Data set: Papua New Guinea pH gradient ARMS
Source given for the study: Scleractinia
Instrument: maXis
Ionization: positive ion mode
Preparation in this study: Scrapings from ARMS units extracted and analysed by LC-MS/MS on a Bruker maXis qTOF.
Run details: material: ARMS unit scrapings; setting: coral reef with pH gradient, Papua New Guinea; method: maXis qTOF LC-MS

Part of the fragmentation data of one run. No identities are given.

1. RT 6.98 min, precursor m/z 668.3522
104.108, 126 / 105.108, 214 / 158.967, 161 / 226.958, 126 /
288.037, 104 / 298.242, 138 / 305.135, 100 / 319.882, 123 /
332.937, 114 / 341.308, 121 / 349.292, 102 / 361.901, 104 /
367.858, 102 / 400.823, 97 / 451.246, 97 / 473.301, 410 /
474.304, 112 / 475.303, 102 / 505.842, 102 / 517.198, 121 /
519.200, 171 / 532.376, 999 / 533.369, 218 / 552.167, 102 /
555.375, 126 / 621.299, 112 / 625.398, 138 / 665.472, 104

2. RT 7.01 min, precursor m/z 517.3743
106.110, 73 / 158.019, 73 / 158.964, 178 / 159.964, 81 /
177.000, 106 / 184.064, 88 / 203.070, 68 / 239.124, 75 /
294.256, 99 / 298.900, 75 / 305.135, 73 / 308.321, 75 /
314.096, 72 / 320.032, 72 / 393.179, 73 / 413.299, 70 /
427.248, 72 / 428.339, 86 / 429.267, 184 / 431.309, 77 /
437.257, 80 / 453.150, 88 / 457.309, 114 / 458.307, 75 /
473.302, 85 / 514.325, 98 / 515.463, 80 / 517.373, 999

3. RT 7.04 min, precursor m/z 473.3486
116.067, 104 / 122.985, 78 / 175.046, 59 / 184.132, 107 /
200.072, 67 / 200.959, 29 / 210.092, 91 / 224.915, 76 /
248.164, 44 / 252.946, 59 / 279.084, 46 / 294.901, 67 /
321.140, 64 / 331.041, 55 / 341.187, 64 / 354.205, 59 /
385.240, 61 / 390.166, 64 / 395.103, 58 / 411.242, 79 /
439.264, 61 / 457.300, 55 / 466.971, 40 / 469.270, 32 /
473.343, 999

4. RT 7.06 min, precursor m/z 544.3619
92.130, 96 / 104.106, 999 / 105.128, 143 / 106.112, 122 /
125.001, 118 / 126.001, 104 / 181.026, 88 / 184.069, 253 /
200.951, 100 / 220.876, 116 / 288.923, 120 / 330.914, 90 /
336.925, 88 / 341.672, 102 / 345.146, 90 / 364.887, 100 /
473.335, 106 / 474.297, 151 / 485.299, 281 / 486.294, 96 /
486.338, 82 / 487.307, 116 / 489.276, 94 / 499.308, 265 /
501.336, 110 / 508.373, 212 / 510.400, 108 / 521.130, 108

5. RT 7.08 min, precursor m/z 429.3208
112.934, 148 / 152.892, 89 / 158.959, 254 / 183.031, 114 /
199.149, 190 / 201.767, 106 / 202.944, 120 / 220.937, 162 /
230.896, 184 / 236.919, 109 / 273.187, 170 / 288.173, 145 /
326.860, 140 / 336.195, 154 / 339.336, 61 / 370.868, 92 /
371.179, 112 / 383.254, 117 / 387.179, 142 / 410.418, 106 /
411.439, 87 / 426.470, 67 / 429.318, 999

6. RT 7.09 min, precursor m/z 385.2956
173.069, 129 / 204.928, 125 / 207.013, 79 / 241.017, 117 /
246.926, 90 / 247.086, 115 / 259.088, 100 / 274.946, 106 /
282.317, 100 / 283.308, 58 / 288.135, 69 / 289.133, 79 /
319.786, 134 / 341.363, 125 / 385.294, 999

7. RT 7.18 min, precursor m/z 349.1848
113.926, 135 / 202.067, 84 / 210.978, 161 / 258.925, 57 /
269.244, 87 / 277.139, 138 / 334.121, 78 / 349.183, 999

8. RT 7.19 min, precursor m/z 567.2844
90.978, 52 / 104.106, 51 / 158.959, 46 / 167.012, 36 /
171.134, 49 / 173.074, 37 / 184.073, 37 / 226.944, 59 /
226.949, 43 / 241.002, 46 / 270.980, 37 / 277.161, 45 /
283.103, 39 / 291.122, 48 / 295.194, 38 / 304.909, 42 /
321.236, 36 / 323.125, 53 / 333.703, 48 / 363.064, 38 /
364.894, 52 / 379.065, 52 / 440.850, 51 / 509.258, 38 /
516.379, 61 / 548.376, 47 / 565.381, 61 / 567.280, 999

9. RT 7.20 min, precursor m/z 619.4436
113.095, 84 / 121.099, 112 / 122.108, 98 / 142.936, 124 /
157.097, 91 / 162.100, 110 / 208.146, 133 / 226.951, 115 /
233.130, 96 / 255.054, 138 / 279.183, 84 / 281.188, 136 /
289.146, 138 / 353.197, 122 / 399.179, 103 / 427.888, 133 /
463.000, 105 / 464.869, 103 / 473.309, 187 / 479.102, 87 /
486.865, 126 / 500.244, 94 / 511.267, 154 / 532.388, 105 /
546.420, 161 / 554.325, 108 / 613.796, 131 / 619.440, 999

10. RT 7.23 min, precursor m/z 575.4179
133.041, 65 / 158.958, 102 / 165.014, 72 / 184.069, 97 /
220.932, 93 / 226.951, 110 / 274.880, 70 / 275.190, 84 /
288.926, 84 / 291.153, 84 / 304.915, 63 / 307.213, 93 /
311.259, 72 / 322.231, 113 / 324.895, 115 / 334.893, 101 /
353.204, 79 / 390.864, 72 / 402.338, 54 / 418.847, 72 /
433.315, 90 / 446.303, 110 / 448.209, 106 / 461.280, 70 /
474.283, 88 / 531.589, 111 / 533.113, 75 / 575.412, 999

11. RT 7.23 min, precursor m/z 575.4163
104.104, 77 / 135.058, 113 / 137.094, 86 / 158.964, 81 /
220.935, 69 / 221.116, 91 / 226.951, 87 / 235.170, 81 /
239.127, 70 / 264.115, 94 / 266.904, 65 / 275.124, 58 /
299.160, 77 / 302.899, 96 / 304.913, 127 / 334.885, 77 /
364.191, 91 / 368.900, 82 / 373.298, 63 / 374.163, 87 /
398.884, 86 / 437.255, 60 / 461.019, 60 / 499.861, 79 /
514.354, 65 / 515.319, 98 / 572.404, 87 / 575.413, 999

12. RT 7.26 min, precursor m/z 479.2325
104.108, 109 / 123.980, 140 / 178.834, 115 / 179.068, 196 /
184.069, 59 / 189.038, 87 / 213.146, 126 / 220.938, 143 /
243.035, 135 / 265.239, 132 / 274.942, 93 / 335.290, 143 /
392.471, 163 / 405.269, 129 / 415.185, 132 / 433.199, 95 /
433.294, 157 / 450.234, 48 / 458.319, 104 / 462.187, 81 /
467.142, 93 / 476.314, 101 / 476.344, 140 / 476.479, 135 /
477.270, 149 / 477.352, 79 / 477.496, 129 / 479.227, 999

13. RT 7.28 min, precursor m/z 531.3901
125.093, 132 / 194.934, 141 / 209.077, 172 / 229.152, 204 /
236.145, 269 / 262.924, 216 / 264.155, 132 / 308.926, 182 /
321.083, 106 / 326.890, 182 / 329.157, 160 / 342.910, 147 /
401.246, 113 / 427.243, 128 / 429.273, 141 / 452.247, 135 /
471.271, 119 / 471.320, 128 / 473.302, 686 / 474.299, 348 /
475.300, 122 / 475.369, 119 / 488.317, 113 / 514.324, 169 /
522.239, 122 / 528.429, 157 / 529.798, 110 / 531.387, 999

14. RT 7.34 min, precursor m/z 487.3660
107.965, 160 / 122.983, 200 / 158.971, 133 / 172.951, 153 /
174.076, 137 / 177.106, 216 / 218.920, 140 / 232.107, 150 /
246.927, 137 / 256.168, 150 / 258.041, 190 / 282.910, 160 /
290.926, 216 / 304.940, 206 / 310.898, 120 / 320.071, 146 /
346.898, 130 / 350.901, 150 / 367.202, 170 / 404.786, 117 /
413.189, 146 / 419.190, 173 / 421.230, 120 / 423.189, 146 /
443.294, 163 / 471.316, 140 / 485.353, 160 / 487.360, 999

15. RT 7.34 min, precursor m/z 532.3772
104.112, 424 / 108.089, 165 / 158.966, 185 / 185.132, 148 /
194.931, 94 / 262.930, 209 / 267.969, 148 / 304.735, 104 /
305.017, 77 / 342.677, 98 / 344.921, 145 / 346.027, 67 /
370.876, 155 / 375.266, 155 / 377.181, 161 / 389.262, 185 /
429.146, 118 / 471.303, 94 / 472.141, 91 / 472.301, 138 /
473.298, 999 / 473.981, 94 / 474.059, 64 / 474.307, 310 /
475.308, 84 / 507.733, 118 / 513.286, 94 / 532.380, 579

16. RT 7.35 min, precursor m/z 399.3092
98.977, 97 / 113.095, 148 / 135.003, 122 / 147.121, 150 /
152.148, 40 / 194.939, 137 / 226.949, 87 / 230.899, 74 /
233.054, 57 / 244.961, 70 / 277.891, 76 / 286.301, 87 /
287.130, 110 / 288.886, 82 / 303.130, 72 / 322.908, 51 /
324.247, 91 / 353.172, 91 / 395.079, 55 / 397.289, 63 /
397.766, 53 / 399.310, 999

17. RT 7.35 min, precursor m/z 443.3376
105.069, 41 / 107.963, 107 / 124.997, 94 / 184.070, 78 /
192.955, 84 / 194.937, 110 / 215.191, 65 / 220.930, 80 /
225.778, 63 / 232.939, 78 / 281.182, 92 / 282.920, 88 /
301.126, 98 / 306.134, 70 / 318.922, 68 / 354.902, 100 /
361.187, 63 / 373.187, 78 / 389.317, 37 / 391.184, 41 /
401.147, 78 / 441.298, 70 / 443.336, 999

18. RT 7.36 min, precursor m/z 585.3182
128.958, 129 / 143.081, 132 / 145.107, 160 / 147.019, 126 /
157.097, 146 / 165.025, 154 / 198.977, 676 / 199.979, 163 /
216.272, 123 / 216.981, 177 / 225.121, 157 / 225.156, 168 /
226.951, 157 / 234.134, 149 / 237.156, 140 / 248.157, 157 /
296.993, 157 / 297.180, 163 / 340.188, 146 / 349.244, 132 /
508.222, 135 / 511.287, 152 / 525.339, 140 / 526.838, 163 /
546.357, 135 / 550.379, 126 / 556.333, 199 / 585.317, 999

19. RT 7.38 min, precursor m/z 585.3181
105.106, 153 / 107.967, 199 / 119.053, 147 / 120.091, 156 /
126.135, 177 / 129.071, 153 / 131.087, 142 / 135.076, 145 /
149.090, 145 / 157.109, 224 / 183.120, 145 / 198.974, 999 /
211.114, 156 / 216.982, 197 / 243.936, 166 / 248.170, 142 /
253.192, 147 / 255.204, 158 / 259.145, 161 / 313.218, 156 /
369.335, 164 / 378.891, 147 / 384.283, 227 / 388.182, 156 /
408.168, 161 / 427.292, 145 / 479.329, 145 / 585.314, 710

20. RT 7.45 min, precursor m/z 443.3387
188.918, 70 / 194.934, 77 / 203.061, 113 / 220.936, 130 /
271.876, 104 / 297.113, 74 / 339.311, 123 / 345.221, 108 /
351.162, 47 / 369.188, 81 / 370.110, 96 / 425.255, 74 /
441.005, 32 / 441.256, 85 / 441.315, 70 / 443.335, 999

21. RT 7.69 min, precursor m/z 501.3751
122.992, 200 / 130.049, 142 / 158.958, 148 / 196.936, 153 /
226.954, 123 / 244.275, 145 / 261.142, 120 / 285.146, 104 /
291.156, 137 / 300.905, 131 / 314.106, 107 / 318.953, 126 /
321.043, 131 / 367.213, 96 / 412.210, 115 / 436.481, 123 /
439.238, 82 / 446.320, 123 / 468.084, 82 / 485.317, 145 /
498.141, 47 / 499.288, 120 / 499.350, 63 / 501.373, 999

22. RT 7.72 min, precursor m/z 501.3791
158.965, 243 / 159.966, 126 / 184.891, 101 / 185.013, 95 /
194.936, 118 / 239.031, 98 / 263.317, 62 / 282.033, 143 /
299.192, 400 / 299.263, 67 / 300.187, 168 / 301.215, 131 /
350.188, 126 / 352.841, 87 / 361.235, 101 / 363.198, 92 /
363.209, 249 / 371.224, 143 / 379.165, 129 / 383.214, 123 /
385.172, 151 / 438.267, 101 / 466.819, 118 / 494.567, 59 /
498.345, 118 / 499.300, 123 / 499.336, 64 / 501.373, 999

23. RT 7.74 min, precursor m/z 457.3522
111.112, 110 / 119.997, 44 / 161.030, 114 / 189.126, 100 /
194.942, 84 / 246.948, 72 / 284.280, 70 / 295.191, 76 /
296.211, 68 / 304.926, 60 / 311.191, 84 / 313.209, 104 /
320.138, 126 / 331.152, 66 / 331.221, 155 / 340.191, 112 /
346.075, 52 / 346.256, 70 / 354.204, 82 / 387.057, 76 /
387.234, 84 / 389.277, 98 / 391.176, 40 / 403.197, 78 /
427.053, 68 / 431.196, 88 / 455.414, 58 / 457.346, 999

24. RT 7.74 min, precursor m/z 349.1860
106.074, 161 / 128.012, 55 / 154.889, 165 / 161.136, 230 /
171.116, 155 / 173.102, 165 / 184.983, 158 / 293.167, 182 /
308.149, 206 / 330.067, 179 / 347.179, 72 / 349.182, 999

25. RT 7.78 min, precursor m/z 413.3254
100.073, 117 / 110.972, 158 / 117.066, 109 / 139.072, 122 /
162.950, 128 / 175.032, 171 / 187.144, 120 / 217.107, 68 /
238.198, 71 / 257.160, 95 / 269.192, 133 / 273.118, 128 /
296.297, 131 / 301.140, 98 / 309.272, 125 / 310.971, 103 /
329.203, 144 / 339.208, 109 / 347.253, 150 / 350.349, 109 /
356.906, 117 / 363.243, 122 / 367.188, 256 / 367.282, 128 /
368.198, 136 / 371.144, 128 / 386.878, 125 / 413.325, 999

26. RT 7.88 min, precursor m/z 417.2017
113.082, 122 / 119.042, 96 / 151.125, 71 / 155.075, 94 /
187.035, 143 / 212.051, 51 / 217.118, 111 / 232.173, 86 /
234.063, 66 / 245.153, 79 / 328.225, 75 / 329.218, 116 /
343.203, 24 / 347.204, 60 / 349.131, 86 / 349.209, 999 /
349.265, 94 / 350.118, 36 / 350.215, 237 / 351.217, 69 /
401.213, 107 / 414.313, 30 / 414.354, 92 / 415.209, 79 /
415.327, 94

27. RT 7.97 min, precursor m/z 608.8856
136.010, 335 / 158.963, 298 / 200.952, 999 / 226.957, 894 /
336.932, 671 / 339.853, 358 / 355.193, 403 / 404.905, 313 /
405.911, 320 / 430.903, 298 / 430.940, 343 / 472.909, 507 /
486.879, 291 / 502.900, 268 / 507.288, 313 / 531.240, 298 /
544.426, 291 / 578.240, 186 / 582.852, 127 / 583.122, 276 /
588.816, 142 / 589.241, 403 / 605.396, 358 / 606.396, 291 /
606.540, 119 / 607.300, 172

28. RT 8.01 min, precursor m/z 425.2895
90.981, 120 / 112.998, 115 / 119.014, 134 / 125.135, 150 /
130.092, 113 / 161.095, 117 / 173.076, 106 / 189.016, 310 /
209.192, 103 / 216.931, 38 / 220.944, 98 / 236.919, 82 /
237.103, 98 / 288.913, 87 / 292.224, 59 / 293.129, 66 /
293.958, 56 / 295.054, 63 / 295.783, 59 / 301.137, 152 /
307.273, 80 / 309.212, 106 / 421.078, 45 / 425.290, 999

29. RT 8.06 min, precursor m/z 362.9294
90.978, 106 / 158.965, 999 / 194.004, 76 / 194.934, 104 /
226.948, 42 / 228.029, 99 / 231.083, 139 / 243.747, 46 /
246.917, 113 / 250.914, 134 / 251.087, 123 / 289.214, 88 /
303.129, 130 / 303.264, 106 / 319.185, 130 / 333.169, 95 /
337.213, 104 / 345.276, 104 / 361.235, 83

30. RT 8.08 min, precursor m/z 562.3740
133.094, 93 / 166.095, 99 / 200.956, 102 / 230.962, 93 /
252.104, 111 / 258.127, 149 / 280.895, 134 / 288.923, 240 /
308.142, 91 / 335.257, 102 / 337.254, 137 / 345.146, 99 /
392.874, 108 / 424.917, 140 / 427.246, 108 / 447.245, 105 /
466.871, 143 / 472.894, 126 / 501.313, 99 / 501.344, 143 /
505.900, 131 / 508.423, 96 / 520.135, 102 / 556.384, 129 /
560.395, 172 / 560.411, 152 / 560.421, 228 / 562.369, 999
